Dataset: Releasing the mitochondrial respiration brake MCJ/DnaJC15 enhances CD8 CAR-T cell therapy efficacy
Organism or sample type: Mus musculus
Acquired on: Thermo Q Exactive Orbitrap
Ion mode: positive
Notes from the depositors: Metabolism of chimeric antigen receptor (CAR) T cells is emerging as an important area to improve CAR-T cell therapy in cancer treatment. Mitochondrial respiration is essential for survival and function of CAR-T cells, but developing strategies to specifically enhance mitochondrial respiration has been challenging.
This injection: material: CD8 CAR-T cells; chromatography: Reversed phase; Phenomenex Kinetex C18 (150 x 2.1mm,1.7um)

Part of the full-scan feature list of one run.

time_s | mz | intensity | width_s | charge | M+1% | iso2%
128 | 294.228 | 3.6e5 | 3 | - | - | -
128 | 277.201 | 3.2e5 | 3 | - | - | -
128 | 597.360 | 1.8e5 | 8 | - | - | -
128 | 332.207 | 1.5e5 | 3 | - | - | -
128 | 90.008 | 1.5e5 | 2 | - | - | -
128 | 329.316 | 6.9e4 | 2 | - | - | -
128 | 331.002 | 1.1e6 | 3 | 1 | 8 | 10
128 | 251.000 | 3.7e5 | 3 | - | - | -
128 | 171.138 | 3.5e5 | 3 | - | - | -
128 | 299.183 | 3.1e5 | 3 | - | - | -
128 | 113.060 | 2.2e5 | 3 | - | - | -
128 | 252.997 | 2.1e5 | 2 | - | - | -
128 | 287.149 | 1.8e5 | 1 | - | - | -
128 | 225.196 | 8.8e4 | 3 | - | - | -
128 | 611.417 | 8.6e4 | 3 | - | - | -
128 | 241.180 | 7.8e4 | 5 | - | - | -
129 | 311.185 | 1.6e5 | 3 | - | - | -
129 | 567.391 | 1.1e5 | 3 | - | - | -
129 | 589.905 | 7.2e4 | 2 | - | - | -
129 | 419.302 | 1.0e6 | 3 | - | - | -
129 | 300.290 | 3.8e5 | 3 | 1 | 19 | -
129 | 414.215 | 3.3e5 | 3 | - | - | -
129 | 751.513 | 2.6e5 | 2 | 1 | 42 | -
129 | 236.106 | 2.5e5 | 2 | - | - | -
129 | 796.570 | 2.1e5 | 2 | 1 | 49 | -
129 | 377.257 | 1.4e5 | 3 | - | - | -
129 | 256.620 | 1.2e5 | 2 | - | - | -
129 | 726.538 | 9.5e4 | 18 | - | - | -
129 | 293.232 | 6.2e4 | 2 | - | - | -
129 | 94.065 | 6.1e4 | 2 | - | - | -
129 | 407.250 | 6.1e4 | 11 | - | - | -
129 | 85.394 | 6.0e4 | 2 | - | - | -
129 | 773.494 | 6.9e5 | 2 | 1 | 45 | 12
129 | 523.364 | 2.4e5 | 3 | 2 | 46 | -
129 | 449.349 | 2.3e5 | 3 | 1 | 35 | -
129 | 762.544 | 2.3e5 | 18 | - | - | -
129 | 371.183 | 2.2e5 | 3 | - | - | -
129 | 545.377 | 1.9e5 | 3 | 2 | 53 | -
129 | 558.421 | 1.7e5 | 3 | 1 | 35 | -
129 | 98.322 | 1.3e5 | 3 | - | - | -
129 | 745.595 | 8.8e4 | 14 | - | - | -
129 | 651.407 | 7.8e4 | 12 | - | - | -
129 | 708.409 | 6.1e4 | 4 | - | - | -
129 | 777.563 | 5.9e4 | 13 | - | - | -
129 | 779.543 | 5.7e4 | 4 | - | - | -
129 | 279.232 | 5.4e4 | 10 | - | - | -
129 | 291.195 | 5.0e4 | 2 | - | - | -
129 | 743.543 | 2.0e5 | 19 | - | - | -
129 | 282.279 | 1.9e5 | 26 | - | - | -
129 | 432.238 | 1.9e5 | 2 | - | - | -
129 | 766.539 | 1.9e5 | 16 | - | - | -
129 | 415.211 | 1.6e5 | 3 | 1 | 41 | -
129 | 878.539 | 9.8e4 | 14 | - | - | -
129 | 340.357 | 9.7e4 | 5 | - | - | -
129 | 199.180 | 8.1e4 | 115 | - | - | -
129 | 789.468 | 6.8e4 | 2 | - | - | -
129 | 438.298 | 6.1e4 | 6 | - | - | -
129 | 344.289 | 5.9e4 | 6 | - | - | -
129 | 484.348 | 5.6e4 | 2 | - | - | -
129 | 283.263 | 5.5e4 | 14 | - | - | -
130 | 501.351 | 3.0e5 | 3 | 2 | 46 | -
130 | 235.133 | 2.8e5 | 3 | - | - | -
130 | 802.597 | 2.8e5 | 19 | 1 | 53 | -
130 | 89.619 | 2.3e5 | 18 | - | - | -
130 | 277.143 | 1.4e5 | 3 | - | - | -
130 | 90.008 | 1.1e5 | 2 | - | - | -
130 | 266.233 | 9.3e4 | 2 | - | - | -
130 | 177.127 | 9.0e4 | 2 | - | - | -
130 | 177.055 | 8.1e4 | 2 | - | - | -
130 | 351.283 | 7.7e4 | 9 | - | - | -
130 | 396.259 | 7.1e4 | 2 | - | - | -
130 | 237.185 | 6.9e4 | 11 | - | - | -
130 | 249.206 | 5.7e5 | 3 | 1 | 15 | -
130 | 240.196 | 5.4e5 | 3 | 1 | 16 | -
130 | 271.188 | 3.0e5 | 3 | - | - | -
130 | 295.190 | 2.8e5 | 2 | 1 | 18 | -
130 | 420.305 | 2.7e5 | 3 | - | - | -
130 | 479.338 | 2.5e5 | 2 | 2 | 64 | -
130 | 255.195 | 1.3e5 | 4 | - | - | -
130 | 317.136 | 8.6e4 | 2 | - | - | -
130 | 294.264 | 6.6e4 | 2 | - | - | -
130 | 664.419 | 5.9e4 | 4 | - | - | -
130 | 394.272 | 5.3e4 | 2 | - | - | -
130 | 457.325 | 2.2e5 | 3 | 2 | 42 | -
130 | 396.295 | 8.8e4 | 2 | - | - | -
130 | 253.180 | 8.2e4 | 4 | - | - | -
130 | 352.793 | 8.2e4 | 14 | - | - | -
130 | 316.285 | 7.7e4 | 3 | - | - | -
130 | 227.201 | 7.2e4 | 2 | - | - | -
130 | 172.170 | 4.4e5 | 3 | 1 | 14 | -
130 | 247.087 | 1.4e5 | 3 | - | - | -
130 | 423.199 | 1.4e5 | 2 | - | - | -
130 | 265.141 | 1.2e5 | 2 | - | - | -
130 | 243.159 | 9.6e4 | 3 | - | - | -
130 | 378.212 | 6.4e4 | 3 | - | - | -
130 | 407.301 | 6.0e4 | 4 | - | - | -
130 | 407.346 | 5.4e4 | 5 | - | - | -
130 | 566.345 | 5.1e4 | 4 | - | - | -
131 | 435.311 | 1.8e5 | 3 | - | - | -
131 | 413.298 | 8.8e4 | 3 | 2 | 64 | -
131 | 506.325 | 6.6e4 | 2 | - | - | -
131 | 263.082 | 3.4e5 | 3 | - | - | -
131 | 701.560 | 3.2e5 | 55 | - | - | -
131 | 418.243 | 2.5e5 | 3 | 1 | 19 | -
131 | 374.326 | 2.5e5 | 3 | 1 | 27 | -
131 | 149.023 | 1.6e5 | 4 | - | - | -
131 | 809.582 | 1.5e5 | 19 | - | - | -
131 | 342.278 | 1.3e5 | 15 | - | - | -
131 | 372.311 | 9.3e4 | 2 | - | - | -
131 | 413.230 | 9.2e4 | 3 | - | - | -
131 | 732.445 | 8.9e4 | 8 | - | - | -
131 | 315.120 | 6.4e4 | 3 | - | - | -
131 | 308.243 | 5.6e4 | 3 | - | - | -
131 | 484.312 | 5.3e4 | 2 | - | - | -
131 | 310.238 | 5.2e4 | 2 | - | - | -
131 | 385.050 | 1.0e5 | 2 | - | - | -
131 | 343.266 | 8.4e4 | 13 | - | - | -
131 | 373.295 | 7.9e4 | 2 | - | - | -
131 | 99.014 | 7.8e4 | 4 | - | - | -
131 | 413.288 | 6.8e4 | 3 | - | - | -
131 | 183.988 | 5.6e4 | 6 | - | - | -
131 | 155.992 | 5.3e4 | 12 | - | - | -
131 | 616.463 | 1.6e5 | 3 | 1 | 34 | -
131 | 387.047 | 9.6e4 | 3 | - | - | -
131 | 318.191 | 6.6e4 | 3 | - | - | -
131 | 201.185 | 6.6e4 | 3 | - | - | -
131 | 528.375 | 6.5e4 | 2 | - | - | -
132 | 179.107 | 6.7e5 | 3 | 1 | 10 | -
132 | 283.190 | 1.3e5 | 3 | - | - | -
132 | 305.172 | 6.0e4 | 2 | - | - | -
132 | 223.169 | 5.3e4 | 5 | - | - | -
132 | 293.138 | 5.3e4 | 2 | - | - | -
132 | 311.222 | 5.1e4 | 6 | - | - | -
132 | 113.071 | 6.1e5 | 1 | - | - | -
132 | 83.060 | 5.1e5 | 1 | - | - | -
132 | 448.291 | 5.2e4 | 13 | - | - | -
133 | 588.432 | 1.3e5 | 2 | 1 | 31 | -
133 | 256.227 | 1.1e5 | 3 | - | - | -
133 | 410.348 | 9.0e4 | 4 | - | - | -
133 | 632.459 | 8.1e4 | 2 | - | - | -
133 | 249.149 | 5.6e4 | 2 | - | - | -
133 | 209.190 | 3.0e5 | 3 | 1 | 16 | -
133 | 544.406 | 1.9e5 | 3 | - | - | -
133 | 498.400 | 6.2e4 | 5 | - | - | -
133 | 249.185 | 6.2e4 | 2 | - | - | -
133 | 265.118 | 5.5e4 | 2 | - | - | -
133 | 702.563 | 1.5e5 | 14 | - | - | -
133 | 90.008 | 1.4e5 | 3 | - | - | -
133 | 89.731 | 1.0e5 | 18 | - | - | -
133 | 454.374 | 8.7e4 | 5 | - | - | -
133 | 300.080 | 8.2e4 | 2 | - | - | -
133 | 424.327 | 7.3e4 | 3 | - | - | -
133 | 427.247 | 7.2e4 | 2 | - | - | -
133 | 153.127 | 7.1e4 | 4 | - | - | -
133 | 338.254 | 6.5e4 | 3 | - | - | -
133 | 183.988 | 6.5e4 | 1 | - | - | -
133 | 349.295 | 5.5e4 | 5 | - | - | -
133 | 300.217 | 5.4e4 | 2 | - | - | -
133 | 419.756 | 4.9e4 | 9 | - | - | -
133 | 191.143 | 2.9e5 | 2 | 1 | 14 | -
133 | 500.379 | 2.2e5 | 3 | - | - | -
133 | 542.390 | 4.9e4 | 2 | - | - | -
134 | 258.279 | 5.0e5 | 4 | 1 | 16 | -
134 | 288.253 | 3.3e5 | 3 | 1 | 14 | -
134 | 456.353 | 2.9e5 | 2 | 1 | 25 | -
134 | 217.162 | 1.3e5 | 4 | - | - | -
134 | 235.133 | 1.2e5 | 3 | - | - | -
134 | 776.558 | 7.9e4 | 11 | - | - | -
134 | 637.468 | 6.5e4 | 8 | - | - | -
134 | 496.385 | 6.4e4 | 4 | - | - | -
134 | 452.358 | 5.8e4 | 5 | - | - | -
134 | 113.071 | 7.0e5 | 1 | - | - | -
134 | 83.060 | 5.9e5 | 1 | - | - | -
134 | 371.327 | 3.8e5 | 4 | 1 | 25 | -
134 | 412.321 | 2.7e5 | 3 | 1 | 38 | -
134 | 278.248 | 1.7e5 | 3 | 1 | 20 | -
134 | 191.179 | 1.4e5 | 3 | - | - | -
134 | 212.201 | 1.2e5 | 3 | - | - | -
134 | 398.327 | 7.9e4 | 4 | - | - | -
134 | 408.332 | 6.9e4 | 5 | - | - | -
134 | 305.299 | 6.6e4 | 4 | - | - | -
134 | 251.201 | 5.2e4 | 4 | - | - | -
134 | 342.373 | 4.9e4 | 3 | - | - | -
134 | 182.985 | 1.2e6 | 27 | 1 | 6 | -
134 | 307.248 | 4.7e5 | 3 | 1 | 18 | -
134 | 324.274 | 2.9e5 | 3 | - | - | -
134 | 368.301 | 2.1e5 | 3 | 1 | 21 | -
134 | 329.230 | 2.1e5 | 3 | 1 | 17 | -
134 | 412.327 | 1.7e5 | 2 | - | - | -
134 | 183.080 | 1.6e5 | 2 | - | - | -
134 | 332.280 | 1.5e5 | 3 | 1 | 20 | -
134 | 415.246 | 1.3e5 | 2 | - | - | -
134 | 337.105 | 1.2e5 | 2 | - | - | -
134 | 373.256 | 7.2e4 | 3 | - | - | -
134 | 337.235 | 5.6e4 | 3 | - | - | -
134 | 171.100 | 5.5e4 | 2 | - | - | -
134 | 270.243 | 5.1e4 | 6 | - | - | -
134 | 586.416 | 5.1e4 | 3 | - | - | -
134 | 230.211 | 2.0e5 | 3 | - | - | -
134 | 252.123 | 9.9e4 | 3 | - | - | -
